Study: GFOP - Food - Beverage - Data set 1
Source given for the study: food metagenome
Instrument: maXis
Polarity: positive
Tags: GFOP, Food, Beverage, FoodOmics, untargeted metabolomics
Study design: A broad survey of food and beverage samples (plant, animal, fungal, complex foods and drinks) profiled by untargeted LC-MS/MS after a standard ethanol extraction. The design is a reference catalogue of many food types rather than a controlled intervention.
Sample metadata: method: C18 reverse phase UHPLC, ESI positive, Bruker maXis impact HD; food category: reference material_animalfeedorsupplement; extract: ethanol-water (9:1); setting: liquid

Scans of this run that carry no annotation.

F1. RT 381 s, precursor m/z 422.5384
mz=149.012 int=100
mz=131.003 int=79
mz=167.023 int=25
mz=164.984 int=24
mz=393.971 int=16
mz=112.990 int=11
mz=169.018 int=9

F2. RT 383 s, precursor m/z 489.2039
mz=246.980 int=100
mz=415.168 int=69
mz=397.159 int=48
mz=228.970 int=31
mz=149.013 int=21
mz=264.990 int=16
mz=131.003 int=14
mz=167.023 int=13
mz=416.170 int=11
mz=398.160 int=10
mz=248.978 int=7
mz=433.180 int=4
mz=399.155 int=4
mz=341.130 int=4

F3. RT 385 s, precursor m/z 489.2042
mz=246.980 int=100
mz=415.168 int=63
mz=397.157 int=53
mz=228.969 int=36
mz=149.012 int=24
mz=167.023 int=18
mz=264.989 int=15
mz=416.171 int=12
mz=398.160 int=12
mz=131.002 int=11
mz=341.132 int=8
mz=433.179 int=6
mz=417.169 int=6
mz=248.978 int=5

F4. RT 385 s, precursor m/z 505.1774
mz=164.985 int=100
mz=333.173 int=34
mz=244.942 int=15
mz=413.130 int=15
mz=166.986 int=11
mz=262.951 int=9
mz=431.141 int=9
mz=148.991 int=7
mz=165.987 int=6
mz=334.176 int=6
mz=162.989 int=5
mz=177.993 int=5
mz=246.943 int=4
mz=264.951 int=4

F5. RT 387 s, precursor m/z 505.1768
mz=164.985 int=100
mz=333.172 int=33
mz=166.985 int=17
mz=244.942 int=17
mz=413.130 int=13
mz=262.951 int=12
mz=165.990 int=11
mz=431.136 int=8
mz=264.948 int=6
mz=177.993 int=6
mz=433.142 int=6
mz=162.992 int=5
mz=148.986 int=5
mz=334.176 int=4

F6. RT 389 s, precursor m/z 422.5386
mz=149.012 int=100
mz=131.001 int=68
mz=167.024 int=64
mz=112.993 int=27
mz=375.219 int=25
mz=164.987 int=22
mz=413.972 int=20
mz=150.967 int=18
mz=185.038 int=18
mz=121.033 int=18

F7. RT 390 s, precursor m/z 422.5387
mz=149.013 int=100
mz=131.003 int=72
mz=167.024 int=49
mz=164.987 int=17
mz=132.971 int=17
mz=150.031 int=16

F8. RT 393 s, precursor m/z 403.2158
mz=164.985 int=100
mz=116.965 int=25
mz=134.974 int=21
mz=146.974 int=19
mz=188.001 int=12
mz=403.217 int=11
mz=351.961 int=9
mz=347.192 int=9
mz=182.951 int=8
mz=393.965 int=7
mz=129.017 int=7
mz=162.988 int=7
mz=185.083 int=6
mz=247.928 int=6

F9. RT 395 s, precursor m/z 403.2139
mz=164.984 int=100
mz=116.963 int=21
mz=134.974 int=15
mz=187.999 int=13
mz=403.209 int=10
mz=393.967 int=8
mz=347.185 int=7
mz=182.952 int=7
mz=146.971 int=5
mz=165.986 int=5
mz=144.957 int=5
mz=174.997 int=5
mz=174.980 int=5
mz=120.961 int=5

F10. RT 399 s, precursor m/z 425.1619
mz=369.101 int=100
mz=313.038 int=49
mz=351.127 int=39
mz=295.063 int=35
mz=164.985 int=30
mz=335.093 int=26
mz=307.138 int=22
mz=279.030 int=22
mz=149.012 int=19
mz=370.104 int=16
mz=425.167 int=14
mz=131.002 int=11
mz=291.104 int=10
mz=251.068 int=9

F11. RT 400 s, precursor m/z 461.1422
mz=369.093 int=100
mz=313.034 int=38
mz=370.098 int=27
mz=371.092 int=22
mz=315.026 int=14
mz=164.984 int=13
mz=259.172 int=13
mz=182.950 int=12
mz=367.103 int=12
mz=279.037 int=8
mz=351.130 int=8
mz=314.034 int=6
mz=295.057 int=6
mz=236.956 int=5

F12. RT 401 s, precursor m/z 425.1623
mz=149.013 int=100
mz=369.099 int=76
mz=313.037 int=70
mz=131.002 int=66
mz=167.023 int=54
mz=295.064 int=46
mz=164.985 int=43
mz=351.126 int=36
mz=335.095 int=22
mz=307.133 int=20
mz=239.006 int=20
mz=279.034 int=16
mz=245.937 int=15
mz=294.981 int=14

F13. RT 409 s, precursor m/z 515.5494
mz=258.278 int=100
mz=259.285 int=20
mz=491.176 int=19
mz=473.167 int=11
mz=435.152 int=10
mz=474.168 int=8
mz=164.986 int=6
mz=133.065 int=6
mz=493.177 int=4

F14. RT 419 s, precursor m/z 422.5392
mz=149.013 int=100
mz=131.002 int=73
mz=375.217 int=22
mz=167.023 int=21
mz=164.986 int=19
mz=415.975 int=13
mz=223.069 int=11
mz=357.212 int=11
mz=393.975 int=11
mz=331.951 int=11
mz=355.194 int=11
mz=373.968 int=11

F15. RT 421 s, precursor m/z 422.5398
mz=149.013 int=100
mz=131.003 int=58
mz=167.024 int=42
mz=164.985 int=28
mz=413.973 int=17
mz=357.208 int=13
mz=281.134 int=13

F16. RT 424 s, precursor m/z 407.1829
mz=407.181 int=100
mz=164.985 int=69
mz=134.974 int=16
mz=116.963 int=15
mz=146.974 int=15
mz=393.966 int=10
mz=165.988 int=10
mz=245.937 int=8
mz=289.947 int=8
mz=188.001 int=7
mz=290.929 int=7
mz=287.948 int=7
mz=331.957 int=7
mz=166.982 int=6

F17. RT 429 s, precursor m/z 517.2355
mz=425.189 int=100
mz=246.980 int=99
mz=443.200 int=64
mz=228.968 int=29
mz=149.013 int=28
mz=426.191 int=25
mz=264.990 int=24
mz=444.202 int=17
mz=131.001 int=14
mz=167.022 int=13
mz=369.162 int=11
mz=387.168 int=8
mz=427.191 int=8
mz=248.981 int=7

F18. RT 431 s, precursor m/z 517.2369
mz=246.979 int=100
mz=425.187 int=76
mz=443.200 int=68
mz=149.012 int=25
mz=228.969 int=24
mz=264.990 int=14
mz=369.163 int=13
mz=426.191 int=12
mz=131.003 int=11
mz=167.021 int=11
mz=444.200 int=11
mz=190.955 int=7
mz=427.184 int=7
mz=387.171 int=6

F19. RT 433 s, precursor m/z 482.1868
mz=164.985 int=100
mz=361.205 int=30
mz=244.945 int=12
mz=162.990 int=7
mz=262.953 int=6
mz=166.984 int=6
mz=165.984 int=5
mz=362.205 int=5
mz=149.014 int=4
mz=441.158 int=4
mz=131.002 int=4
mz=441.293 int=4
mz=134.968 int=4
mz=313.206 int=4

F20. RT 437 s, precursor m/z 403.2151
mz=164.985 int=100
mz=116.964 int=22
mz=146.973 int=16
mz=134.975 int=15
mz=393.968 int=15
mz=403.217 int=10
mz=188.002 int=10
mz=289.944 int=10
mz=331.956 int=9
mz=149.013 int=7
mz=347.189 int=6
mz=102.950 int=6
mz=309.945 int=6
mz=165.985 int=6

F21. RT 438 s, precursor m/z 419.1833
mz=419.182 int=100
mz=321.143 int=15
mz=149.024 int=13
mz=146.982 int=11
mz=221.055 int=6
mz=285.109 int=5
mz=164.987 int=4
mz=131.002 int=3
mz=355.196 int=3
mz=167.025 int=3
mz=166.983 int=2
mz=322.144 int=2
mz=331.953 int=2
mz=203.044 int=2

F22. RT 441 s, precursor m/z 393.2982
mz=393.299 int=100
mz=347.189 int=21
mz=329.180 int=11
mz=327.160 int=10
mz=164.983 int=10
mz=149.021 int=10
mz=281.172 int=6
mz=325.153 int=6
mz=309.148 int=6
mz=307.133 int=5

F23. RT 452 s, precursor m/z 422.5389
mz=149.016 int=100
mz=167.022 int=82
mz=131.002 int=63
mz=164.984 int=25
mz=375.223 int=22
mz=355.189 int=21
mz=134.998 int=19
mz=252.911 int=19

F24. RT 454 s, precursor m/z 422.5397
mz=149.013 int=100
mz=131.001 int=55
mz=167.024 int=53
mz=164.986 int=43
mz=218.900 int=20
mz=357.209 int=20
mz=166.980 int=18
mz=375.219 int=18

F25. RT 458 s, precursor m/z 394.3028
mz=394.301 int=100
mz=347.186 int=52
mz=281.174 int=45
mz=327.165 int=45
mz=329.174 int=44
mz=149.024 int=35
mz=365.201 int=34
mz=164.985 int=29
mz=166.982 int=27
mz=309.139 int=26
mz=307.130 int=24

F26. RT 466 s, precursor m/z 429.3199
mz=429.319 int=100
mz=164.984 int=7
mz=239.019 int=4
mz=208.994 int=3
mz=241.020 int=2
mz=150.988 int=2
mz=162.989 int=2
mz=132.969 int=2
mz=134.974 int=2
mz=371.180 int=2
mz=427.337 int=2
mz=190.990 int=2

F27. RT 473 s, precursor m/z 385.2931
mz=385.294 int=100
mz=164.985 int=15
mz=383.315 int=4
mz=245.937 int=3
mz=129.056 int=3

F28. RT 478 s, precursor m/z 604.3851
mz=263.163 int=100
mz=177.127 int=98
mz=207.102 int=79
mz=163.076 int=27
mz=219.137 int=20
mz=178.130 int=17
mz=217.121 int=16
mz=208.104 int=11
mz=264.163 int=8
mz=166.981 int=8

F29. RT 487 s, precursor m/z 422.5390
mz=149.015 int=100
mz=131.004 int=46
mz=164.984 int=43
mz=375.223 int=30
mz=355.195 int=25
mz=376.228 int=25
mz=167.023 int=20
mz=413.976 int=19
mz=112.991 int=17

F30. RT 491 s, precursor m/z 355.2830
mz=355.282 int=100
mz=164.987 int=10
mz=184.947 int=8
mz=134.976 int=7

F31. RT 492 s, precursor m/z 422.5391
mz=131.003 int=100
mz=149.014 int=96
mz=164.982 int=40
mz=167.025 int=32
mz=357.209 int=31
mz=375.221 int=29
mz=133.971 int=22

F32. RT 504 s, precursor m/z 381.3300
mz=381.331 int=100
mz=129.047 int=27
mz=145.043 int=19
mz=363.315 int=13
mz=164.987 int=8
mz=130.049 int=7
mz=111.038 int=6
mz=364.331 int=5
mz=365.295 int=5
mz=166.981 int=4
mz=113.014 int=4
mz=146.044 int=3
mz=131.026 int=3
mz=132.958 int=3

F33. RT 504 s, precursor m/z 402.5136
mz=164.984 int=100
mz=116.964 int=22
mz=146.975 int=14
mz=134.976 int=14
mz=393.970 int=12
mz=162.990 int=10
mz=182.948 int=8
mz=289.943 int=8
mz=174.979 int=7
mz=115.960 int=7
mz=290.926 int=7
mz=245.932 int=7
mz=188.000 int=7
mz=133.972 int=7

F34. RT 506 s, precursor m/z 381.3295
mz=381.331 int=100
mz=129.049 int=34
mz=145.043 int=25
mz=363.319 int=16
mz=365.297 int=10
mz=164.982 int=6
mz=130.052 int=4
mz=347.292 int=4
mz=364.322 int=4
mz=133.973 int=3
mz=366.299 int=3
mz=127.030 int=3
mz=113.015 int=3
mz=345.272 int=2

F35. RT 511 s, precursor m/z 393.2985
mz=393.299 int=100
mz=347.184 int=14
mz=149.022 int=11
mz=329.178 int=9
mz=164.982 int=9
mz=281.169 int=8
mz=365.197 int=8
mz=327.162 int=7
mz=182.950 int=6
mz=307.140 int=6
mz=184.954 int=6
mz=186.947 int=6
mz=327.139 int=5

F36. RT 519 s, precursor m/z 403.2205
mz=164.985 int=100
mz=116.964 int=28
mz=134.975 int=20
mz=146.972 int=17
mz=188.000 int=14
mz=393.975 int=13
mz=245.933 int=13
mz=162.988 int=12
mz=403.220 int=11
mz=351.964 int=11
mz=331.956 int=9
mz=373.971 int=8
mz=70.961 int=8
mz=128.963 int=8

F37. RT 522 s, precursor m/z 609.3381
mz=609.341 int=100
mz=607.325 int=7
mz=164.982 int=5

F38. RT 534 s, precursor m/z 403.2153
mz=164.985 int=100
mz=403.215 int=19
mz=146.973 int=14
mz=347.191 int=14
mz=134.972 int=13
mz=116.964 int=11
mz=311.163 int=8
mz=314.177 int=8
mz=329.170 int=7
mz=393.973 int=7
mz=330.184 int=7
mz=175.004 int=7
mz=185.082 int=6
mz=162.989 int=6

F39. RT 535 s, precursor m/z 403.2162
mz=164.984 int=100
mz=134.974 int=22
mz=188.003 int=19
mz=116.963 int=17
mz=166.986 int=17
mz=403.218 int=16
mz=347.187 int=15
mz=146.974 int=15
mz=129.017 int=12
mz=247.930 int=11
mz=289.943 int=11
mz=393.969 int=11
mz=185.081 int=10
mz=331.955 int=9

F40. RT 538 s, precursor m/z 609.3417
mz=609.341 int=100
mz=607.318 int=7
mz=283.266 int=4

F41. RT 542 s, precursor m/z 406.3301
mz=164.986 int=100
mz=360.326 int=28
mz=116.965 int=25
mz=134.972 int=23
mz=146.975 int=22
mz=245.935 int=20
mz=188.003 int=20
mz=393.970 int=13
mz=135.966 int=11
mz=267.943 int=10
mz=100.944 int=10
mz=287.949 int=9
mz=331.951 int=8

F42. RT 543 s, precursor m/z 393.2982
mz=393.299 int=100
mz=274.929 int=37
mz=244.919 int=16
mz=218.905 int=14
mz=316.940 int=13
mz=149.024 int=10
mz=272.935 int=9
mz=216.889 int=6
mz=208.890 int=6
mz=281.176 int=6
mz=240.890 int=6
mz=234.907 int=5
mz=232.886 int=5
mz=274.898 int=5

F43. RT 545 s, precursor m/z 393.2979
mz=393.297 int=100
mz=274.929 int=38
mz=244.922 int=22
mz=149.025 int=17
mz=316.943 int=14
mz=218.905 int=10
mz=258.901 int=7
mz=242.925 int=7
mz=276.922 int=5
mz=250.893 int=5
mz=281.167 int=5
mz=272.939 int=5
mz=288.942 int=4

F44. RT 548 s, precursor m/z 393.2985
mz=393.299 int=100
mz=274.931 int=54
mz=244.917 int=29
mz=316.941 int=22
mz=218.904 int=19
mz=149.022 int=17
mz=258.902 int=11
mz=281.168 int=11
mz=242.905 int=11
mz=256.912 int=8
mz=226.913 int=8
mz=252.909 int=8
mz=192.887 int=8
mz=290.925 int=7

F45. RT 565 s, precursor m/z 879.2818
mz=471.106 int=100
mz=473.104 int=55
mz=472.108 int=23
mz=474.105 int=10
mz=172.116 int=10
mz=475.101 int=5
mz=286.035 int=3
mz=116.053 int=2
mz=288.035 int=1
mz=128.144 int=1

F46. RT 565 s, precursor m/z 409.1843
mz=172.116 int=100
mz=204.088 int=68
mz=116.053 int=53
mz=173.119 int=12
mz=128.143 int=10
mz=174.114 int=8
mz=206.085 int=8
mz=205.090 int=6
mz=118.052 int=4
mz=148.020 int=3
mz=117.055 int=3

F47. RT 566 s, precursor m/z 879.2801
mz=471.105 int=100
mz=473.103 int=57
mz=472.108 int=24
mz=172.116 int=13
mz=474.106 int=11
mz=475.102 int=5
mz=286.034 int=4
mz=116.054 int=3
mz=128.144 int=2
mz=288.036 int=2
mz=173.119 int=1

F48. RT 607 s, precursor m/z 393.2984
mz=393.297 int=100
mz=281.175 int=17
mz=149.022 int=16
mz=274.932 int=16
mz=218.907 int=6

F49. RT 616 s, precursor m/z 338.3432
mz=244.907 int=100
mz=338.342 int=65
mz=210.887 int=53
mz=238.878 int=50
mz=172.168 int=47
mz=260.873 int=47
mz=218.881 int=45
mz=88.079 int=44
mz=232.905 int=44
mz=224.893 int=43

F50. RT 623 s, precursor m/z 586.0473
mz=558.015 int=100
mz=586.048 int=38
mz=559.017 int=22
mz=475.998 int=20
mz=455.992 int=12
mz=177.130 int=12
mz=393.968 int=10
mz=207.101 int=7
mz=560.016 int=6
mz=413.980 int=6
mz=538.006 int=5
mz=419.165 int=5

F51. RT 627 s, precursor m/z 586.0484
mz=558.016 int=100
mz=586.049 int=46
mz=475.995 int=12
mz=559.022 int=11
mz=177.126 int=9
mz=455.984 int=5

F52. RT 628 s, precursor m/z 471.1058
mz=172.116 int=100
mz=116.053 int=55
mz=471.103 int=24
mz=286.031 int=10
mz=173.117 int=10
mz=117.055 int=6
mz=128.142 int=5
mz=174.117 int=4
mz=59.994 int=3
mz=171.016 int=3
mz=469.328 int=3
mz=288.036 int=3
mz=208.072 int=2

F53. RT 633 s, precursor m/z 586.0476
mz=558.016 int=100
mz=586.048 int=42
mz=177.128 int=16
mz=559.018 int=13
mz=475.988 int=11
mz=455.994 int=9
mz=413.978 int=6
mz=207.098 int=6
mz=331.959 int=5
mz=393.975 int=5
mz=236.944 int=4
mz=560.014 int=4
mz=203.047 int=4

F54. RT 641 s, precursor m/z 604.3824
mz=263.164 int=100
mz=177.126 int=85
mz=207.102 int=72
mz=601.523 int=70
mz=163.075 int=41
mz=602.529 int=38
mz=219.138 int=22
mz=178.130 int=16
mz=208.106 int=15
mz=264.170 int=14
mz=162.902 int=11
mz=557.493 int=11
mz=121.063 int=10

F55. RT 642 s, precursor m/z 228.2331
mz=228.232 int=100
mz=116.974 int=13
mz=148.086 int=8
mz=119.974 int=7
mz=81.071 int=5
mz=166.987 int=4

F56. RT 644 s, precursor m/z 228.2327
mz=228.234 int=100
mz=166.983 int=7
mz=116.974 int=5
mz=118.967 int=5
mz=148.089 int=5
mz=119.976 int=4

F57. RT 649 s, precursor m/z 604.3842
mz=177.129 int=100
mz=263.165 int=55
mz=207.101 int=53
mz=163.075 int=22
mz=601.529 int=17
mz=264.167 int=16
mz=219.140 int=14
mz=601.563 int=13
mz=602.514 int=13
mz=601.476 int=11
mz=602.466 int=10
mz=247.011 int=8
mz=217.121 int=8
mz=213.008 int=7

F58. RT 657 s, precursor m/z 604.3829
mz=263.163 int=100
mz=177.129 int=91
mz=207.101 int=59
mz=163.075 int=34
mz=178.134 int=27
mz=601.520 int=23
mz=219.138 int=17
mz=121.064 int=16
mz=264.167 int=13
mz=601.575 int=11
mz=87.046 int=10
mz=602.513 int=10
mz=217.126 int=9
mz=229.000 int=9

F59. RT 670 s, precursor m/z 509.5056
mz=254.247 int=100
mz=282.280 int=91
mz=271.278 int=20
mz=299.307 int=17
mz=253.266 int=14
mz=255.253 int=13
mz=283.282 int=12
mz=281.297 int=12
mz=310.310 int=12
mz=226.212 int=11
mz=172.115 int=10
mz=507.328 int=8
mz=300.306 int=6
mz=509.509 int=6

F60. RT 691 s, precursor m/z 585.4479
mz=585.453 int=100
mz=558.013 int=11
mz=529.389 int=8
mz=177.128 int=6
mz=583.300 int=5
mz=117.958 int=4
mz=263.161 int=4
mz=200.238 int=4

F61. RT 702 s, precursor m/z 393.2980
mz=393.297 int=100
mz=281.177 int=12
mz=119.956 int=7
mz=391.187 int=5
mz=90.979 int=5

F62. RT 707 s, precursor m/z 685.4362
mz=685.436 int=100
mz=665.467 int=1

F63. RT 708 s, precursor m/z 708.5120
mz=607.391 int=100
mz=551.328 int=85
mz=663.456 int=84
mz=495.268 int=54
mz=664.456 int=50
mz=608.393 int=40
mz=552.331 int=29
mz=496.270 int=14
mz=609.401 int=12
mz=665.470 int=9
mz=553.333 int=9
mz=439.209 int=7
mz=497.266 int=6
mz=708.515 int=5

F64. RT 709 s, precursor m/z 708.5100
mz=607.391 int=100
mz=663.455 int=88
mz=551.329 int=87
mz=495.267 int=58
mz=664.454 int=50
mz=608.394 int=35
mz=552.332 int=26
mz=496.270 int=14
mz=609.389 int=13
mz=708.512 int=7
mz=439.207 int=7
mz=497.269 int=7
mz=553.333 int=6
mz=705.534 int=5

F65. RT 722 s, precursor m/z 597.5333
mz=597.532 int=100
mz=595.369 int=8
mz=115.965 int=6
mz=254.288 int=4
mz=200.236 int=4
mz=595.504 int=4

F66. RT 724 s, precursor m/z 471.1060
mz=172.116 int=100
mz=116.053 int=40
mz=471.105 int=27
mz=286.036 int=8
mz=173.119 int=7
mz=174.112 int=5
mz=117.055 int=4
mz=469.392 int=4
mz=288.033 int=4
mz=128.143 int=3
mz=59.994 int=3
mz=200.235 int=2
mz=115.962 int=2
mz=140.144 int=2

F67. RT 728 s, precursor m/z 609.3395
mz=609.340 int=100
mz=607.324 int=6

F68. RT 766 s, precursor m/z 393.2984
mz=393.298 int=100
mz=281.175 int=11

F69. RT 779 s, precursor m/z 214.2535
mz=214.253 int=100
mz=129.049 int=12

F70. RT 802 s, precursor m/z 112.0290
mz=90.949 int=100
mz=72.939 int=77
mz=99.949 int=36
mz=108.960 int=29
mz=100.944 int=25
mz=56.970 int=13
mz=87.006 int=11
mz=96.010 int=10
mz=97.970 int=9
mz=93.021 int=7
mz=57.939 int=6
mz=55.940 int=6
mz=88.953 int=5

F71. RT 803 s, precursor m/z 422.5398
mz=131.002 int=100
mz=149.013 int=71
mz=167.024 int=41
mz=355.193 int=11
mz=164.985 int=11
mz=331.951 int=10
mz=393.975 int=9
mz=291.933 int=9
mz=150.027 int=9
mz=375.220 int=8
mz=151.007 int=7
mz=373.960 int=7
mz=234.897 int=7
mz=112.990 int=7

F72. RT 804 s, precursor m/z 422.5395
mz=131.003 int=100
mz=149.014 int=92
mz=167.023 int=51
mz=375.216 int=20
mz=393.971 int=19
mz=353.179 int=16
mz=355.193 int=15
mz=357.210 int=14
mz=164.984 int=11
mz=365.198 int=11
mz=377.012 int=11
mz=252.905 int=10
mz=150.025 int=9
mz=166.987 int=9

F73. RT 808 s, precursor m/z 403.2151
mz=164.985 int=100
mz=116.963 int=20
mz=134.975 int=18
mz=146.975 int=14
mz=393.972 int=11
mz=403.215 int=11
mz=188.000 int=11
mz=327.162 int=8
mz=331.954 int=8
mz=347.186 int=7
mz=269.941 int=7
mz=162.990 int=6
mz=144.957 int=6
mz=165.986 int=6

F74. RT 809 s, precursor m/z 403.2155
mz=164.985 int=100
mz=134.973 int=17
mz=116.964 int=12
mz=187.999 int=12
mz=347.188 int=12
mz=146.973 int=11
mz=393.972 int=11
mz=403.214 int=8
mz=327.164 int=8
mz=331.951 int=6
mz=351.963 int=6
mz=133.970 int=6
mz=165.985 int=5
mz=162.987 int=5

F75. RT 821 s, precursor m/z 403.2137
mz=164.985 int=100
mz=116.964 int=23
mz=146.973 int=20
mz=134.973 int=17
mz=327.166 int=15
mz=403.215 int=13
mz=188.000 int=12
mz=347.190 int=12
mz=331.956 int=10
mz=329.175 int=8
mz=287.944 int=8
mz=245.938 int=8
mz=290.924 int=8
mz=162.990 int=7

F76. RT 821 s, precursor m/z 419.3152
mz=149.020 int=100
mz=167.023 int=27
mz=131.001 int=26
mz=375.219 int=16
mz=164.988 int=10
mz=265.914 int=9
mz=112.989 int=9
mz=351.959 int=9

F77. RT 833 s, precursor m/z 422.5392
mz=131.003 int=100
mz=149.014 int=93
mz=167.025 int=36
mz=393.975 int=22
mz=415.980 int=22
mz=150.025 int=19
mz=164.984 int=18
mz=355.192 int=16
mz=291.935 int=15
mz=259.896 int=15
mz=298.999 int=15
mz=374.983 int=13
mz=290.927 int=13

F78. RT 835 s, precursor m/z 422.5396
mz=131.002 int=100
mz=149.014 int=81
mz=167.023 int=58
mz=164.983 int=30
mz=393.977 int=27
mz=150.026 int=26
mz=259.884 int=20
mz=98.975 int=16

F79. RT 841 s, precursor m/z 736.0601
mz=644.010 int=100
mz=622.029 int=22
mz=645.013 int=14
mz=115.038 int=10
mz=149.012 int=6
mz=377.011 int=6
mz=131.003 int=3
mz=167.021 int=3
mz=602.031 int=3
mz=623.023 int=2
mz=239.019 int=2
